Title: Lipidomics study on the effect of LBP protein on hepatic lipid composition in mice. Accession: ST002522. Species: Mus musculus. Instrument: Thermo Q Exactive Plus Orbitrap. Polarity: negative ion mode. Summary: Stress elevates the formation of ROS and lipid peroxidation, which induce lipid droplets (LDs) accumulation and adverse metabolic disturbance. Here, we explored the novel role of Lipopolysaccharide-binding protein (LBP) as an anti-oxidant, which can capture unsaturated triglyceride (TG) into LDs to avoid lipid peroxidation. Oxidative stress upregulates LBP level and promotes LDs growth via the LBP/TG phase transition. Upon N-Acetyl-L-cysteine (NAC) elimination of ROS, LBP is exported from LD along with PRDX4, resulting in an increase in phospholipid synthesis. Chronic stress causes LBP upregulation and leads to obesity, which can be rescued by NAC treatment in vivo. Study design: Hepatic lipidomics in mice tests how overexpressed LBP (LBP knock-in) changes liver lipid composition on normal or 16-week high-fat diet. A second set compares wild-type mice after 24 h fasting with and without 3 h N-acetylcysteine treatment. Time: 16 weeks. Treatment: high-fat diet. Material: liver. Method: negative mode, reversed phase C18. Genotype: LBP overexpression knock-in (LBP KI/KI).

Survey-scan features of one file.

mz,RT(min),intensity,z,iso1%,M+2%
432.862,20.35,1.5e5,-,-,-
364.875,20.35,1.2e5,-,-,-
388.823,20.35,9.3e4,-,-,-
497.844,20.35,8.6e4,-,-,-
381.956,20.35,7.2e4,-,-,-
385.950,20.35,5.9e4,-,-,-
391.894,20.35,5.8e4,-,-,-
565.831,20.35,5.5e4,-,-,-
303.911,20.35,5.5e4,-,-,-
551.808,20.35,5.4e4,-,-,-
230.898,20.35,4.9e4,-,-,-
595.855,20.35,4.9e4,-,-,-
558.807,20.35,4.9e4,-,-,-
628.792,20.35,4.4e4,-,-,-
619.796,20.35,4.3e4,-,-,-
285.907,20.35,4.2e4,-,-,-
500.849,20.38,1.7e5,-,-,-
398.852,20.38,1.4e5,-,-,-
502.846,20.38,1.1e5,-,-,-
458.864,20.38,1.0e5,-,-,-
697.811,20.38,9.6e4,-,-,-
452.882,20.38,6.2e4,-,-,-
272.796,20.38,5.7e4,-,-,-
364.731,20.38,5.6e4,-,-,-
524.798,20.38,4.8e4,-,-,-
586.685,20.40,1.9e5,-,-,-
444.888,20.40,1.9e5,-,-,-
341.107,20.40,1.5e5,-,-,-
587.687,20.40,1.4e5,-,-,-
392.854,20.40,1.3e5,-,-,-
466.839,20.40,1.3e5,-,-,-
636.824,20.40,1.2e5,-,-,-
229.872,20.40,1.1e5,-,-,-
704.811,20.40,1.1e5,-,-,-
629.825,20.40,1.0e5,-,-,-
437.891,20.40,6.5e4,-,-,-
326.864,20.40,6.4e4,-,-,-
511.849,20.40,6.4e4,-,-,-
396.848,20.40,6.3e4,-,-,-
633.819,20.40,5.6e4,-,-,-
451.865,20.40,5.5e4,-,-,-
270.799,20.40,5.4e4,-,-,-
459.881,20.40,5.2e4,-,-,-
496.751,20.40,5.1e4,-,-,-
383.878,20.40,5.0e4,-,-,-
530.825,20.40,4.6e4,-,-,-
474.865,20.40,4.5e4,-,-,-
299.958,20.40,4.3e4,-,-,-
300.900,20.40,4.2e4,-,-,-
433.896,20.40,4.0e4,-,-,-
404.879,20.42,1.9e5,1,28,62
568.837,20.42,1.6e5,1,41,56
334.895,20.42,1.2e5,-,-,-
470.870,20.42,1.1e5,-,-,-
538.856,20.42,1.0e5,-,-,-
362.734,20.42,1.0e5,-,-,-
526.851,20.42,9.9e4,-,-,-
394.850,20.42,9.7e4,-,-,-
443.863,20.42,9.2e4,-,-,-
265.949,20.42,7.8e4,-,-,-
330.865,20.42,7.7e4,-,-,-
552.818,20.42,7.4e4,-,-,-
336.892,20.42,7.0e4,-,-,-
688.793,20.42,6.5e4,-,-,-
638.821,20.42,6.4e4,-,-,-
480.837,20.42,6.1e4,-,-,-
324.867,20.42,5.8e4,-,-,-
563.834,20.42,5.8e4,-,-,-
537.094,20.42,5.1e4,-,-,-
443.894,20.42,5.0e4,-,-,-
572.174,20.42,4.3e4,-,-,-
523.086,20.45,1.4e5,-,-,-
594.839,20.45,1.4e5,-,-,-
534.826,20.45,1.2e5,-,-,-
469.018,20.45,1.2e5,-,-,-
606.844,20.45,9.4e4,-,-,-
620.806,20.45,8.1e4,-,-,-
765.798,20.45,7.0e4,-,-,-
375.875,20.45,6.8e4,-,-,-
484.831,20.45,6.7e4,-,-,-
701.806,20.45,6.0e4,-,-,-
266.908,20.45,4.9e4,-,-,-
575.860,20.47,2.3e5,-,-,-
643.847,20.47,1.9e5,-,-,-
368.905,20.47,1.5e5,-,-,-
662.827,20.47,1.4e5,-,-,-
333.936,20.47,1.3e5,-,-,-
240.927,20.47,1.1e5,-,-,-
360.972,20.47,6.7e4,-,-,-
365.910,20.47,6.0e4,-,-,-
540.854,20.47,4.8e4,-,-,-
455.099,20.49,2.6e5,1,19,-
308.914,20.49,2.0e5,-,-,-
384.859,20.49,1.5e5,-,-,-
436.893,20.49,1.5e5,-,-,-
401.923,20.49,1.5e5,-,-,-
605.885,20.49,1.4e5,-,-,-
469.910,20.49,1.4e5,-,-,-
412.849,20.49,1.1e5,-,-,-
706.808,20.49,8.9e4,-,-,-
